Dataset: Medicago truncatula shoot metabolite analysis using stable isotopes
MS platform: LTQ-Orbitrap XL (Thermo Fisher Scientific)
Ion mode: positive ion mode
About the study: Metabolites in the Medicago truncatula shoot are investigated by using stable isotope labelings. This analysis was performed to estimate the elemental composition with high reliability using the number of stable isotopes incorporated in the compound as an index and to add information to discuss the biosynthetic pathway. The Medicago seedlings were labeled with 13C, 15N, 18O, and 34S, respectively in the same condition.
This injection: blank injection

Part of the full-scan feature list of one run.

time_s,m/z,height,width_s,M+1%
3002,419.314,9.8e3,14,-
3002,606.386,9.4e3,23,-
3007,473.133,2.0e4,12,-
3007,802.681,1.1e4,108,-
3007,594.495,8.2e3,16,-
3012,667.644,1.8e4,227,-
3012,935.369,7.7e3,14,-
3014,371.102,1.4e4,53,-
3014,505.227,8.0e3,14,-
3014,615.336,7.9e3,20,-
3014,556.370,7.8e3,11,-
3016,526.396,3.3e4,16,-
3016,707.170,1.5e4,23,-
3016,667.178,1.3e4,20,-
3016,549.253,9.5e3,43,-
3016,509.237,9.0e3,56,-
3016,746.507,8.6e3,18,-
3018,508.276,1.3e4,308,-
3018,568.334,1.1e4,283,-
3018,800.675,1.0e4,109,-
3018,550.469,1.0e4,23,-
3018,491.247,8.9e3,25,-
3018,606.350,7.8e3,23,-
3021,712.473,1.6e4,89,-
3021,758.543,9.6e3,34,-
3021,552.508,8.9e3,23,-
3021,539.247,8.7e3,18,-
3023,682.461,2.1e4,41,-
3023,561.398,1.9e4,14,-
3023,687.416,1.8e4,46,-
3023,395.205,9.3e3,32,-
3023,323.147,9.1e3,46,-
3023,490.302,8.8e3,20,-
3023,779.614,8.2e3,23,-
3023,675.444,8.0e3,23,-
3028,672.527,1.3e4,90,-
3028,865.530,9.1e3,28,-
3028,309.131,8.5e3,18,-
3028,188.611,7.7e3,58,-
3030,482.369,3.1e4,14,-
3030,517.372,2.8e4,16,-
3030,682.635,2.3e4,423,-
3030,960.460,1.7e4,14,56
3030,713.476,1.6e4,145,-
3030,768.566,1.2e4,16,-
3030,464.359,1.0e4,122,-
3030,551.268,9.2e3,25,-
3030,390.213,8.9e3,70,-
3030,440.286,8.4e3,23,-
3030,485.288,8.1e3,18,-
3030,569.258,7.6e3,41,-
3032,758.595,9.8e3,35,-
3032,438.380,8.1e3,27,-
3037,980.429,2.8e4,14,53
3037,1094.856,1.5e4,199,-
3037,462.416,1.4e4,16,-
3037,506.442,1.1e4,23,-
3037,398.239,9.2e3,149,-
3037,580.370,8.7e3,64,-
3039,536.166,2.1e4,253,-
3039,835.316,1.5e4,14,-
3039,683.639,1.4e4,201,-
3039,683.464,9.1e3,34,-
3039,508.313,9.1e3,60,-
3044,438.343,2.1e4,16,-
3046,845.394,2.8e4,10,58
3046,407.337,1.7e4,10,-
3046,628.500,1.5e4,92,-
3046,408.278,1.3e4,97,-
3046,464.286,1.2e4,332,-
3046,840.439,1.1e4,10,-
3046,1106.672,1.1e4,38,-
3046,703.352,9.8e3,62,-
3046,659.326,9.5e3,58,-
3046,709.504,8.0e3,35,-
3046,743.485,7.7e3,54,-
3048,540.302,1.3e4,230,-
3048,584.329,1.0e4,132,-
3048,469.242,9.8e3,136,-
3048,281.248,9.8e3,71,-
3048,595.456,9.2e3,26,-
3048,637.625,8.5e3,21,-
3048,538.287,8.0e3,38,-
3051,363.311,2.5e4,12,-
3051,409.184,1.0e4,37,-
3053,803.685,1.2e4,112,-
3053,768.565,1.1e4,40,-
3053,1455.045,1.1e4,133,81
3053,725.474,1.0e4,21,-
3053,772.652,9.9e3,19,-
3053,462.271,9.4e3,53,-
3053,655.359,8.0e3,21,-
3053,769.558,7.6e3,69,-
3056,429.262,2.1e4,19,-
3056,407.280,1.9e4,9,-
3056,423.275,1.8e4,12,-
3056,200.339,1.5e4,135,-
3056,683.510,1.4e4,183,-
3056,526.287,1.2e4,261,-
3056,478.266,1.1e4,187,-
3056,801.359,8.1e3,12,-
3056,570.422,7.7e3,16,-
3058,1070.856,2.8e4,201,82
3058,319.285,2.0e4,12,-
3058,394.317,1.8e4,14,-
3058,757.464,1.5e4,197,-
3058,522.292,1.2e4,375,-
3058,411.163,1.2e4,250,-
3058,804.688,1.1e4,254,-
3058,318.192,1.1e4,108,-
3058,125.108,1.0e4,73,-
3058,668.519,9.9e3,87,-
3058,621.310,9.1e3,14,-
3058,498.328,8.9e3,40,-
3058,597.289,8.9e3,38,-
3058,643.589,8.6e3,26,-
3058,188.632,8.5e3,109,-
3058,537.268,8.3e3,62,-
3058,599.268,8.3e3,59,-
3058,685.526,8.0e3,42,-
3058,188.641,7.7e3,58,-
3060,730.530,1.5e4,131,-
3060,536.308,9.9e3,155,-
3060,512.307,9.0e3,72,-
3060,661.341,8.8e3,21,-
3060,608.365,8.4e3,40,-
3063,857.336,1.7e4,12,-
3063,904.621,1.5e4,28,-
3063,478.302,9.5e3,165,-
3063,496.276,8.8e3,16,-
3063,404.265,8.3e3,98,-
3065,399.215,1.4e4,9,-
3065,358.980,9.0e3,47,-
3067,566.318,1.3e4,293,-
3067,580.334,1.1e4,130,-
3067,125.090,8.2e3,31,-
3070,482.260,1.5e4,222,-
3070,352.197,1.5e4,194,-
3070,490.302,9.0e3,105,-
3070,535.398,8.1e3,12,-
3072,703.557,2.1e4,100,-
3072,584.474,1.7e4,45,-
3072,738.574,1.1e4,109,-
3072,699.498,1.1e4,41,-
3072,615.336,7.7e3,45,-
3074,508.313,9.7e3,46,-
3074,515.284,8.3e3,46,-
3074,323.147,8.1e3,19,-
3077,534.328,9.8e3,146,-
3079,580.370,8.0e3,26,-
3081,543.278,1.1e4,110,-
3081,344.316,1.0e4,10,-
3084,423.275,1.3e4,34,-
3084,599.305,8.9e3,81,-
3086,172.116,2.6e4,17,-
3086,769.154,2.0e4,10,-
3086,540.448,1.3e4,99,-
3089,450.322,3.0e4,12,-
3089,127.112,2.5e4,12,-
3089,279.160,1.3e4,27,-
3089,364.197,9.9e3,134,-
3091,407.280,8.8e3,10,-
3094,429.262,2.8e4,15,-
3096,667.515,2.4e4,242,-
3096,851.253,2.3e4,62,78
3096,433.330,1.5e4,24,-
3096,597.325,8.9e3,48,-
3096,686.506,8.5e3,46,-
3096,473.200,8.4e3,53,-
3096,390.249,8.2e3,38,-
3099,980.429,2.0e4,17,86
3099,742.472,2.0e4,117,-
3099,406.244,1.4e4,199,-
3099,470.260,1.4e4,189,-
3099,642.480,1.3e4,55,-
3099,835.316,1.2e4,10,-
3099,759.480,1.2e4,129,-
3099,464.250,1.2e4,72,-
3099,413.215,8.1e3,34,-
3101,480.281,1.3e4,224,-
3101,660.542,1.3e4,156,-
3101,1106.672,9.7e3,22,-
3101,721.363,8.9e3,93,-
3101,598.344,8.1e3,24,-
3101,468.281,8.0e3,22,-
3103,736.513,1.7e4,358,-
3106,765.468,1.7e4,152,52
3106,434.239,1.4e4,321,-
3106,654.540,1.4e4,126,-
3106,541.447,1.4e4,283,-
3106,587.333,1.1e4,133,-
3106,528.302,1.1e4,161,-
3106,496.422,1.1e4,51,-
3106,394.353,9.9e3,19,-
3106,539.247,9.7e3,44,-
3106,605.315,8.5e3,12,-
3106,801.357,8.3e3,31,-
3106,564.339,7.7e3,67,-
3108,466.265,2.3e4,292,-
3108,718.548,2.3e4,151,39
3108,410.239,1.9e4,299,-
3108,422.239,1.5e4,295,-
3108,426.234,1.3e4,150,-
3108,637.542,1.1e4,123,-
3108,598.454,1.1e4,80,-
3108,520.312,1.1e4,84,-
3108,685.527,1.0e4,29,-
3108,730.570,1.0e4,68,-
3108,730.583,1.0e4,70,-
3108,813.621,8.7e3,29,-
3108,556.297,8.7e3,19,-
3108,608.365,8.5e3,17,-
3108,512.308,8.5e3,48,-
3108,442.214,7.7e3,41,-
3110,601.349,2.8e4,145,33
3110,706.584,1.9e4,126,-
3110,763.199,1.5e4,75,-
3110,484.276,1.2e4,154,-
3110,462.271,1.1e4,137,-
3110,684.542,8.2e3,27,-
3113,669.532,2.9e4,252,44
3113,767.484,1.2e4,163,-
3113,311.127,1.1e4,19,-
3113,739.453,8.8e3,82,-
3113,760.513,7.8e3,19,-
3115,454.265,1.9e4,372,-
3115,352.321,1.7e4,12,-
3115,510.292,1.7e4,161,-
3115,374.303,1.5e4,14,-
3115,350.327,1.4e4,39,-
3115,686.558,1.2e4,175,-
3115,125.082,9.9e3,34,-
3115,281.248,7.9e3,15,-
3118,355.282,2.1e4,61,-
3118,506.297,1.5e4,244,-
3118,962.664,1.5e4,19,-
3118,554.427,1.2e4,51,-
3118,673.563,1.0e4,190,-
3118,646.527,1.0e4,148,-
3118,647.290,7.7e3,41,-
3120,651.521,1.2e4,192,-
3120,686.542,1.2e4,88,68
3120,1043.463,1.2e4,17,87
3120,434.276,1.0e4,385,-
3120,507.330,7.7e3,36,-
3123,671.547,1.6e4,104,-
3123,576.485,1.1e4,170,-
3123,688.493,8.6e3,15,-
3125,510.401,1.3e4,39,-
3125,737.483,1.0e4,139,-
3125,655.359,9.6e3,63,-
3125,456.229,9.1e3,121,-
3127,366.374,2.2e4,39,-
3127,727.513,9.8e3,162,-
3130,484.401,2.8e4,164,-
3130,666.605,1.1e4,58,-
3130,471.330,9.6e3,17,-
3132,704.569,1.9e4,163,-
3132,642.516,1.6e4,73,-
3132,345.152,1.6e4,215,-
3132,280.264,1.1e4,17,-
3132,533.382,1.1e4,74,-
3132,609.362,9.7e3,15,-
3132,466.375,9.5e3,32,-
3132,621.310,8.9e3,156,-
3132,624.360,7.7e3,15,-
3135,127.112,2.9e4,15,-
3135,450.322,2.3e4,39,-
3135,727.534,1.2e4,132,-
3135,723.457,1.1e4,146,-
3135,613.284,8.3e3,41,-
3137,443.190,1.6e4,90,-
3140,487.216,2.8e4,292,-
3140,427.195,2.4e4,312,-
3140,353.158,1.9e4,272,-
3140,437.215,1.5e4,199,-
3140,455.190,1.4e4,228,-
3140,433.205,1.3e4,145,-
3140,649.466,1.3e4,86,-
3140,493.227,1.2e4,93,-
3140,442.214,1.2e4,84,-
3140,427.213,1.0e4,42,-
3140,551.268,1.0e4,281,-
3140,595.310,9.8e3,74,-
3140,451.195,9.6e3,67,-
3140,414.182,8.8e3,27,-
3140,457.351,8.5e3,19,-
3140,647.472,8.4e3,15,-
3140,561.413,7.9e3,24,-
3142,357.153,2.7e4,154,-
3142,1199.505,2.5e4,17,61
3142,475.216,2.3e4,355,-
3142,1219.474,2.1e4,12,66
3142,561.253,1.5e4,91,-
3142,549.253,1.4e4,150,-
3142,505.227,1.4e4,66,-
3142,472.224,1.1e4,156,-
3142,399.163,1.0e4,267,-
3142,431.244,9.9e3,22,-
3142,339.142,9.8e3,315,-
3142,549.377,8.7e3,17,-
3142,452.395,7.9e3,27,-
3145,489.232,2.9e4,337,-
3145,705.493,2.8e4,281,43
3145,651.482,2.5e4,104,48
3145,419.189,2.0e4,144,-
3145,369.153,1.8e4,223,-
3145,543.242,1.5e4,362,-
3145,371.168,1.5e4,345,-
3145,499.216,1.2e4,181,-
3145,605.279,1.2e4,294,-
3145,462.389,1.0e4,80,-
3145,485.200,9.2e3,193,-
3145,675.321,8.8e3,153,-
3145,583.310,8.5e3,20,-
3147,665.498,3.1e4,253,37
3147,533.258,2.9e4,368,-
3147,383.168,2.3e4,189,-
3147,477.232,2.1e4,268,-
3147,425.179,1.4e4,184,-
3147,607.295,1.4e4,335,-
3147,631.492,1.2e4,109,-
3147,535.398,1.1e4,101,-
3147,359.168,8.3e3,256,-
3147,617.279,8.3e3,54,-
3147,658.511,8.2e3,15,-
3149,703.232,3.3e4,49,-
3149,581.440,2.9e4,74,-
3149,405.264,2.8e4,30,-
3149,643.589,1.4e4,58,-
3149,563.268,1.4e4,228,-
3149,477.356,1.2e4,72,-
3149,491.247,1.1e4,216,-
3149,529.226,1.1e4,275,-
3152,619.295,1.3e4,100,-
3152,445.205,1.2e4,282,-
3152,727.536,1.1e4,57,-
3152,518.266,8.0e3,22,-
3154,401.179,2.7e4,360,-
3154,547.273,2.0e4,319,-
3157,443.374,2.1e4,196,-
3157,595.456,1.9e4,49,-
3157,1079.484,1.6e4,12,-
3157,401.215,1.3e4,77,-
3157,471.369,1.1e4,171,-
3157,614.485,1.0e4,10,-
3157,416.198,9.2e3,114,-
3157,451.231,9.0e3,137,-
3157,575.269,8.9e3,92,-
3157,325.163,8.7e3,224,-
3157,505.387,8.6e3,142,-
3157,677.337,8.3e3,89,-
3157,465.210,7.7e3,70,-
3157,453.247,7.7e3,67,-
3159,473.237,2.8e4,359,-
3159,399.200,2.7e4,369,23
3159,545.258,2.7e4,295,-
3159,431.189,2.4e4,242,-
3159,531.242,2.3e4,175,-
3159,417.210,1.9e4,142,-
3159,721.489,1.6e4,180,-
3159,741.515,1.3e4,149,-
3159,858.704,1.3e4,149,-
3159,340.358,1.2e4,42,-
3159,445.121,1.2e4,44,-
3159,665.337,1.0e4,306,-
3159,740.502,1.0e4,236,-
3159,343.173,1.0e4,214,-
3159,663.482,9.6e3,101,-
3159,591.424,9.6e3,137,-
3159,631.274,9.2e3,211,-
3159,473.200,9.2e3,241,-
3159,413.215,8.6e3,227,-
3159,613.284,8.6e3,190,-
3159,574.293,8.3e3,44,-
3159,423.236,8.2e3,52,-
3159,487.252,8.0e3,123,-
3159,866.462,7.8e3,73,-
3159,647.450,7.8e3,32,-
3162,411.200,2.0e4,283,-
3162,570.459,1.7e4,15,-
3162,539.147,1.5e4,10,-
3162,598.490,1.3e4,94,-
3162,704.228,9.8e3,49,-
3162,643.295,9.0e3,209,-
3164,223.064,2.4e4,12,-
3164,1099.453,2.4e4,15,62
3164,559.132,1.6e4,10,-
3164,297.083,1.3e4,10,-
3164,511.216,7.9e3,130,-
3169,1119.421,1.5e4,10,-
3169,517.387,1.2e4,60,-
3169,200.335,1.1e4,85,-
3169,465.247,1.0e4,197,-
3169,503.247,8.3e3,157,-
3174,487.361,9.3e3,15,-
3174,482.406,8.8e3,15,-
3177,383.217,1.5e4,15,-
3177,1071.457,9.0e3,13,-
3177,381.337,8.3e3,13,-
